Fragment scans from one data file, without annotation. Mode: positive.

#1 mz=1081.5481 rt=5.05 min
713.550 5
855.512 6
952.567 14
953.519 7
1009.563 6
1019.416 11
1020.591 8
1036.743 25
1037.572 60
1038.652 36
1051.524 13
1052.736 13
1053.556 100
1054.582 62
1062.599 12
1063.655 56
1064.643 57
1065.577 13

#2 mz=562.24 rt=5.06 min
219.234 20
397.295 18
399.275 20
432.344 19
446.353 26
448.230 22
450.228 17
489.377 27
501.326 22
517.316 30
519.385 21
526.317 20
527.410 18
532.537 18
543.337 100
544.344 70
545.474 45
551.910 18

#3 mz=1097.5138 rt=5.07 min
754.614 8
871.518 6
924.599 6
967.674 6
968.546 13
1025.597 5
1051.839 13
1052.777 33
1053.626 51
1054.634 15
1066.548 5
1067.615 14
1068.645 37
1069.643 100
1070.625 21
1078.646 41
1079.583 54
1080.544 34

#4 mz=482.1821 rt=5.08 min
298.274 9
319.260 22
320.250 9
350.241 10
361.248 13
368.339 11
369.244 14
383.259 10
417.118 10
423.091 13
424.510 13
437.303 12
445.281 12
463.291 100
464.247 34
465.389 22
472.138 16
472.922 10

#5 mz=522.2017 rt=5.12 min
182.011 10
401.120 10
407.345 8
408.407 15
455.049 36
461.099 8
463.536 8
464.407 7
477.042 18
478.330 7
485.469 10
491.161 12
498.753 9
503.184 67
504.280 35
505.323 15
512.103 100
513.118 18

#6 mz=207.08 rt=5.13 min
114.099 2
123.045 4
135.179 4
147.079 3
163.163 11
164.197 8
179.175 3
180.193 37
184.113 4
189.148 100
190.128 13
197.953 3
199.253 5

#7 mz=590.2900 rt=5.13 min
387.179 11
427.201 18
428.297 17
429.230 12
442.238 25
458.252 12
461.226 11
470.375 11
474.266 36
475.293 34
476.306 17
500.283 13
545.226 16
546.317 15
554.298 11
571.335 100
572.359 82
580.500 23

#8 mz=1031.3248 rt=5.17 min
463.359 9
527.300 32
594.479 8
693.531 8
707.543 18
708.536 10
786.515 25
787.653 15
959.608 8
970.373 16
995.487 56
996.600 24
997.546 49
1001.469 31
1003.559 8
1012.416 15
1013.452 100
1014.487 66

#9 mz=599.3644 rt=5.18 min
266.196 14
299.347 14
301.164 65
427.430 13
451.257 18
452.315 16
469.223 18
470.210 14
483.313 25
484.266 17
485.273 29
554.307 41
555.280 14
568.400 18
580.318 100
581.310 84
582.192 37
590.496 15

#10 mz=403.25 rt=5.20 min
197.217 6
271.212 10
272.256 7
274.293 10
285.202 15
288.237 16
303.236 9
313.294 7
342.279 7
343.273 7
344.279 9
358.302 11
366.304 7
367.218 11
372.416 7
384.269 100
385.301 66
386.319 17

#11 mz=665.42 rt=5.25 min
365.160 51
366.167 43
422.219 33
436.349 23
501.702 32
502.411 68
503.306 22
517.387 21
536.481 25
551.287 19
552.445 26
565.389 26
621.391 31
628.418 25
646.351 100
647.281 94
648.368 24
654.896 23

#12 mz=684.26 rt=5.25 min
457.328 16
527.255 18
553.296 18
555.303 18
568.441 37
569.269 16
570.349 27
594.231 13
595.298 17
607.802 16
626.302 15
639.337 29
640.491 18
641.344 14
665.353 100
666.381 85
667.464 29
674.011 29

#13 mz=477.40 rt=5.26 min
226.020 11
314.153 21
316.301 16
329.286 11
359.309 11
387.199 52
405.342 13
416.335 11
418.192 9
432.180 20
440.344 9
441.265 9
442.383 9
446.259 12
458.283 100
459.209 93
460.222 24
468.537 11

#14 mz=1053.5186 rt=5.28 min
686.564 4
731.544 5
828.522 5
925.557 13
926.541 5
982.555 5
992.594 7
993.578 5
1009.599 13
1010.614 52
1011.604 23
1024.630 12
1026.472 100
1027.563 35
1028.513 6
1036.539 44
1037.527 40
1038.521 13

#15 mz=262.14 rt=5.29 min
131.111 100
172.020 3
173.141 2
243.298 11
244.142 57
245.176 4

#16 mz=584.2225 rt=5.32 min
355.128 12
418.204 10
421.377 11
422.269 12
436.403 16
452.439 25
454.343 19
468.403 20
469.555 15
470.317 32
471.228 13
539.299 19
540.205 14
548.482 10
565.235 100
566.260 62
567.387 19
574.706 13

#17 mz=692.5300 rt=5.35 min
509.333 22
510.278 25
511.241 62
527.203 20
528.221 35
529.206 96
617.352 29
630.220 20
631.238 86
632.221 19
661.456 36
668.747 24
669.385 27
673.282 100
674.309 60
675.350 43
682.085 30
682.930 29

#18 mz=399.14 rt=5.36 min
136.134 3
250.135 100
264.169 4
265.188 8
298.161 44
308.314 2
336.202 4
354.436 2
380.238 14
381.212 10
382.107 3
389.432 6

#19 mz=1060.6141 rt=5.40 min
463.343 26
479.292 19
707.503 34
708.521 67
709.595 18
723.396 50
743.586 21
744.632 18
814.493 28
815.527 96
816.520 100
817.547 35
946.568 46
947.632 39
987.620 23
988.636 28
1041.661 32
1042.572 33

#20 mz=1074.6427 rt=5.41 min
479.259 12
723.484 32
724.558 53
725.501 17
759.559 12
830.554 28
831.536 100
832.508 42
961.725 12
962.584 27
963.613 16
977.655 9
1003.582 21
1004.663 15
1031.488 70
1032.490 27
1047.562 18
1057.589 17

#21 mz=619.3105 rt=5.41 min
346.318 13
396.213 42
438.367 40
456.441 17
469.324 13
487.370 25
488.380 14
505.347 13
526.712 13
527.368 76
528.394 12
574.217 13
582.343 19
583.265 14
600.359 100
601.369 71
602.349 31
609.250 21

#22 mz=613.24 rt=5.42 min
449.271 17
451.160 16
484.367 25
485.416 23
497.342 21
498.362 24
499.364 23
500.226 21
511.363 17
555.277 27
568.246 45
569.320 19
570.414 22
582.257 21
584.334 25
594.329 100
595.323 56
596.334 37

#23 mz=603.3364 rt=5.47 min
378.344 14
380.281 65
422.143 58
440.357 17
456.291 13
471.372 16
473.189 13
487.223 20
489.243 25
511.483 33
527.233 15
528.368 24
543.303 16
567.333 12
584.349 75
585.381 100
586.387 28
594.455 12

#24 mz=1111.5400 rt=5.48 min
788.497 5
857.523 4
885.474 5
938.595 7
982.002 5
982.682 11
1039.628 6
1049.661 4
1065.729 5
1066.586 16
1067.562 61
1068.646 19
1081.627 13
1083.550 100
1084.599 29
1093.553 41
1094.546 32
1095.523 8

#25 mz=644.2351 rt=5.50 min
415.291 12
478.187 10
496.389 12
497.452 15
512.004 18
515.201 18
528.336 27
530.370 20
538.323 11
544.353 18
581.301 10
599.135 29
600.357 13
608.497 12
625.263 75
626.259 100
627.274 11
634.319 25

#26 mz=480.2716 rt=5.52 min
317.342 12
333.130 33
348.188 15
349.086 14
365.137 19
366.215 19
367.310 11
390.144 10
417.149 10
427.317 10
435.340 21
436.266 18
443.201 12
444.314 12
461.336 100
462.275 94
463.303 25
471.551 16

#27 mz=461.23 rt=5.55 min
242.291 16
258.040 15
298.187 22
331.165 16
347.294 32
349.357 16
361.355 20
371.147 15
373.230 17
416.177 26
418.240 59
419.194 78
425.477 22
426.375 14
442.235 77
443.219 71
444.263 100
445.336 17

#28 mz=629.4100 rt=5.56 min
467.258 16
497.378 12
498.357 14
500.389 21
501.345 12
513.268 25
514.175 24
515.290 20
516.372 13
529.406 11
569.392 10
584.283 16
585.318 17
592.281 11
610.287 81
611.352 100
612.380 32
620.277 14

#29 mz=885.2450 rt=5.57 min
543.143 26
544.287 35
645.547 59
658.426 12
670.025 11
738.327 12
756.421 13
757.403 25
770.439 14
771.437 11
772.454 11
841.375 15
842.447 20
851.387 12
867.623 40
868.476 100
869.432 57
870.513 34

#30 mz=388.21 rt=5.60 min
118.118 13
175.150 6
242.238 7
257.218 5
270.221 17
271.279 24
299.252 7
300.159 6
304.302 5
343.361 6
344.159 5
345.320 4
352.316 12
365.063 4
369.298 36
370.275 100
371.295 26
372.243 5

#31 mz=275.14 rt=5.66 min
118.146 13
129.086 19
156.094 46
157.116 57
158.175 18
186.080 37
202.151 13
203.180 14
214.096 10
228.063 36
230.242 15
231.122 10
239.291 20
256.137 100
257.169 76
258.248 35
259.217 22
265.283 19

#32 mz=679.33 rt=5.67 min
355.234 7
365.185 35
397.359 8
507.473 11
527.210 16
554.754 7
562.170 11
584.432 100
595.442 9
606.360 11
635.389 7
650.445 29
657.612 63
658.357 17
660.317 16
661.358 18
662.381 13
668.948 9

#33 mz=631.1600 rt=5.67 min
483.217 12
484.349 20
501.306 13
502.292 25
515.366 16
516.464 19
517.320 14
518.444 15
572.654 17
584.303 17
585.414 12
586.423 30
587.304 15
594.232 17
612.327 100
613.346 87
614.428 31
621.595 21

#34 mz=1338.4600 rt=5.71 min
523.204 11
630.275 35
631.353 13
1145.336 50
1146.431 35
1147.397 11
1175.442 11
1180.164 12
1248.368 22
1249.487 25
1250.409 9
1277.310 51
1278.435 36
1279.494 16
1292.396 100
1293.441 82
1294.406 33
1295.413 18

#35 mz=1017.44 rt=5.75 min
589.179 20
707.505 22
772.441 34
786.478 18
854.384 19
903.580 17
971.549 15
972.524 21
973.524 25
980.355 18
981.485 19
987.698 19
988.605 27
989.619 36
997.437 56
998.481 93
999.459 100
1000.511 38

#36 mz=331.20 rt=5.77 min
199.089 14
209.152 7
211.250 16
217.196 63
242.149 8
264.085 17
266.261 8
271.217 9
285.281 9
286.204 13
294.280 11
295.312 18
300.017 7
312.211 100
313.193 68
314.251 10
321.204 40
321.884 44

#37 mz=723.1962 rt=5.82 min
220.250 47
355.307 18
381.063 36
382.103 37
480.909 48
527.072 21
596.447 30
597.341 16
610.290 17
611.362 16
630.390 25
652.339 37
680.350 16
681.302 21
690.391 17
706.307 68
707.330 100
708.274 34

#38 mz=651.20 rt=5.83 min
465.044 14
491.366 12
510.296 12
519.352 15
521.257 17
522.428 34
523.368 12
535.245 22
536.422 23
537.469 26
538.266 14
606.635 12
607.504 12
615.336 18
632.320 83
633.311 100
634.369 45
641.312 15

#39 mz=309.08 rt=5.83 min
166.150 13
236.099 13
238.114 21
239.152 12
247.219 29
250.050 12
262.242 18
264.190 46
266.203 27
267.333 27
272.297 27
279.250 13
280.293 19
281.204 14
290.223 100
291.317 79
292.313 21
299.695 20

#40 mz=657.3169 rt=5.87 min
315.239 15
394.392 13
525.393 17
527.334 16
528.376 17
541.448 18
542.417 20
543.298 38
582.435 20
597.411 18
612.418 23
618.745 14
620.248 13
626.609 16
638.286 100
639.374 75
640.357 23
647.478 38

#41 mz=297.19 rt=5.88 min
191.145 11
208.110 6
209.209 2
212.242 12
226.114 11
254.290 7
261.020 5
279.264 100
280.212 3

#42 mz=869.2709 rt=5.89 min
510.351 22
534.364 21
642.488 36
684.473 18
685.412 19
687.272 33
705.236 52
706.221 26
773.437 19
807.190 90
821.299 22
822.361 19
823.556 26
831.381 18
847.377 47
848.366 100
849.408 84
850.543 44

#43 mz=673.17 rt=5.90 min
331.163 33
428.195 18
510.320 39
525.238 18
526.338 21
527.291 19
541.325 20
542.277 20
544.323 18
557.134 24
558.389 29
598.111 23
610.507 26
628.229 19
654.412 89
655.465 100
656.448 38
663.200 37

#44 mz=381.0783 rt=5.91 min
156.145 6
226.177 6
250.283 17
270.167 5
293.290 11
294.155 18
295.176 5
315.230 5
336.326 6
338.329 9
339.339 5
346.180 5
347.234 6
352.046 5
364.305 100
365.310 61
366.268 27
374.439 16

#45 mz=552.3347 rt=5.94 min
208.061 14
209.061 38
210.187 27
422.305 13
423.344 16
431.249 18
436.275 16
437.299 13
438.272 17
439.318 15
507.362 17
508.255 12
515.408 21
533.331 100
534.267 65
535.401 28
542.062 46
542.890 12

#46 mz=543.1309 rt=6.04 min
212.175 12
355.243 33
356.317 11
365.246 92
382.380 24
397.215 17
399.235 11
413.256 17
414.326 12
482.304 23
483.303 15
500.367 15
523.590 16
526.333 90
527.343 100
528.392 35
535.032 37
536.248 15

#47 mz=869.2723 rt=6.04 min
526.575 7
527.210 69
528.190 100
529.266 18
724.306 7
738.527 8
741.460 7
742.521 8
753.308 7
754.563 10
755.543 8
756.539 9
826.381 12
827.545 12
851.503 11
852.366 32
853.415 41
854.401 16

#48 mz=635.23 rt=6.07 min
472.492 14
473.414 15
487.226 12
503.342 14
511.059 12
515.215 13
519.314 16
520.399 21
575.469 12
576.367 16
590.072 20
591.111 11
598.286 11
599.215 14
616.294 100
617.269 90
618.276 26
625.135 22

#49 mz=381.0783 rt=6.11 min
221.277 11
234.120 15
250.258 19
293.028 20
298.315 18
320.281 10
324.994 10
335.371 20
336.405 14
344.120 15
345.371 22
357.704 17
362.187 86
363.139 100
364.320 46
371.012 32
372.033 32
374.118 19

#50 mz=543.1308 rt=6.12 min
355.215 45
380.425 7
382.357 6
424.327 10
430.204 6
478.428 6
482.520 7
498.864 6
510.914 9
519.217 8
520.135 12
520.950 7
524.080 22
525.144 30
526.336 17
527.549 9
533.102 100
534.017 32

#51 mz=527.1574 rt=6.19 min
185.221 3
203.211 4
305.271 5
347.175 89
348.241 12
365.165 100
366.204 13
407.182 5
423.205 4
467.202 55
468.218 10
496.675 3
505.366 3
509.256 29
510.177 11
512.708 3
518.346 17
519.028 22

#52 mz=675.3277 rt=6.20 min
466.976 13
512.126 19
526.998 19
528.238 14
543.204 22
546.277 14
559.245 11
560.357 14
585.141 10
602.638 10
615.407 12
630.246 14
638.264 9
644.263 9
656.358 100
657.349 48
658.326 26
665.252 14

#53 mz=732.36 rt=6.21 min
389.082 18
471.251 15
569.223 14
584.276 14
585.374 17
600.416 13
611.242 13
612.265 15
616.578 13
617.365 14
671.208 32
687.306 16
688.378 19
697.438 14
713.330 91
714.398 100
715.405 53
722.969 19

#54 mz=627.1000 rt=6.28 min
382.970 15
464.224 12
465.254 10
467.320 11
479.225 18
495.160 9
496.260 10
497.333 14
498.311 17
511.437 25
512.360 15
513.354 22
582.323 26
590.053 11
591.413 11
608.342 100
609.316 67
610.334 25

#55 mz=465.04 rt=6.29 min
285.270 20
303.298 24
305.338 27
334.317 13
349.416 20
367.185 25
402.304 17
405.297 26
410.482 21
420.280 61
428.216 20
434.298 31
436.367 29
446.196 100
447.185 85
448.157 42
454.970 47
455.712 15

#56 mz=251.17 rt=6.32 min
110.092 20
163.200 10
166.174 100
178.143 18
180.132 41
181.222 4
182.121 9
194.160 7
204.234 3
205.194 4
206.180 9
207.226 7
223.123 37
224.165 3
232.177 10
233.157 10
234.179 46
235.244 3

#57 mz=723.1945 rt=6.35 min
381.241 100
480.880 25
527.353 22
576.256 15
592.632 14
593.442 17
594.318 12
607.595 12
608.508 14
609.553 15
611.369 21
669.991 14
679.474 18
694.328 12
704.251 30
705.285 85
706.342 85
707.457 15

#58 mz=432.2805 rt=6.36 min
297.060 9
300.252 9
317.282 9
318.290 11
371.234 8
375.085 13
387.390 11
388.269 12
395.263 17
396.342 14
397.379 10
402.087 9
413.241 65
414.240 100
415.197 25
422.171 26
422.997 29
423.968 13

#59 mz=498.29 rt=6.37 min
323.255 15
335.216 17
351.275 17
369.292 26
383.264 26
384.328 19
385.329 14
398.326 16
436.170 15
437.195 15
438.333 15
453.345 18
454.297 18
462.341 17
479.261 100
480.306 79
481.308 34
488.752 48

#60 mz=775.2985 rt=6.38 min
271.268 78
432.157 19
433.275 23
612.399 16
613.319 20
628.183 24
645.391 16
654.379 16
659.256 18
660.393 24
661.422 18
662.418 17
727.556 15
730.359 23
731.383 17
756.369 95
757.358 100
758.466 47

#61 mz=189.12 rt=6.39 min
129.095 89
130.079 18
131.154 2
143.163 28
146.181 27
147.110 3
153.008 3
154.160 21
170.152 15
171.135 94
172.136 100

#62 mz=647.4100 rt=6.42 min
315.308 10
417.443 10
498.582 10
499.466 17
500.368 11
515.357 12
517.208 10
518.259 13
526.324 12
527.148 13
531.396 24
533.397 17
586.409 10
602.321 23
611.405 18
628.319 100
629.323 63
630.297 31

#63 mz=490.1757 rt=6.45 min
175.174 23
342.362 8
347.088 17
353.327 9
358.402 15
361.371 8
376.281 8
399.358 8
424.290 10
427.832 8
446.234 8
453.423 12
454.369 9
471.273 100
472.298 67
473.245 18
480.396 30
481.549 17

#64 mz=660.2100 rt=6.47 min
343.049 20
498.444 19
499.467 23
531.307 21
532.520 31
539.697 20
545.473 24
547.458 23
571.227 19
585.179 18
597.563 19
601.146 24
615.428 41
616.818 21
623.664 21
641.271 100
642.351 85
643.335 55

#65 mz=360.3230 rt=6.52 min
213.130 17
229.154 23
245.190 32
246.218 14
247.309 14
263.212 14
269.297 12
299.194 15
300.226 14
313.313 14
315.281 11
316.170 11
317.124 15
323.072 14
325.088 48
341.280 69
342.232 100
343.275 50

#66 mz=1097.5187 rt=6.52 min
925.665 7
969.542 21
970.541 6
1026.538 8
1052.651 5
1053.799 20
1054.546 60
1055.506 19
1056.528 8
1062.557 6
1068.602 12
1069.659 15
1070.544 100
1071.599 35
1072.506 12
1080.543 49
1081.531 45
1082.512 15

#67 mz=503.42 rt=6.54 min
300.022 12
337.221 8
340.325 10
342.357 23
371.329 11
372.328 8
383.264 9
388.352 10
389.324 10
403.347 8
458.321 14
459.321 12
466.063 14
467.234 13
484.317 100
485.308 82
486.298 22
494.144 22

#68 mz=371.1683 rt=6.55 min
118.145 13
241.263 14
245.304 10
254.240 20
255.261 31
256.243 16
283.349 9
284.307 9
312.383 8
327.075 9
328.173 13
337.294 12
354.270 100
355.228 93
356.258 41
363.052 8
364.102 17
364.965 12

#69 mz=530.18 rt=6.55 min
347.156 36
348.149 30
349.144 69
350.182 11
365.177 34
366.185 38
367.200 75
368.190 15
467.204 11
468.379 20
469.250 56
470.178 19
486.275 12
506.656 12
511.195 86
512.246 55
520.058 100
520.965 25

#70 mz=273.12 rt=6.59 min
137.164 3
156.040 100
166.142 11
182.090 21
183.122 55
184.189 8
193.095 2
200.078 13
201.127 40
202.245 6
208.230 5
212.216 3
213.131 6
226.148 4
228.206 8
237.064 7
254.193 7
255.116 10

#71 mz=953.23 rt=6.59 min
448.238 18
610.031 21
629.246 16
670.286 14
791.441 13
837.436 12
838.631 13
839.477 12
871.211 15
893.199 15
907.413 24
909.398 15
923.476 12
933.373 40
934.474 100
935.501 72
936.398 61
937.687 18

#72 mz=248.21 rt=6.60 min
112.108 3
118.079 100
130.121 6
131.124 33
146.193 5
147.194 10
159.122 9
173.192 2
175.194 3
190.192 2
201.182 43
202.162 3
204.201 5
212.102 2
219.208 3
229.177 18
230.189 46
231.140 9

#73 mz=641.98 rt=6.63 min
479.210 15
491.339 15
494.367 14
509.319 11
512.325 16
513.246 19
526.376 42
527.564 24
528.369 29
542.467 12
543.404 12
597.382 19
611.548 17
622.589 25
623.337 100
624.318 68
625.310 24
631.999 13

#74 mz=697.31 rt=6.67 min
354.247 8
355.263 19
429.202 12
470.282 9
524.477 8
525.358 21
527.234 100
528.303 12
549.199 8
567.319 8
576.243 12
581.238 14
582.577 9
583.636 7
652.430 8
678.305 36
679.337 38
680.369 15

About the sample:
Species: Bacillus
MS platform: LTQ FT
Method: nanoDESI LTQ FT
Material: bacterial colony
Title: MS/MS networking guided analysis of molecule and gene cluster families - Figure 1
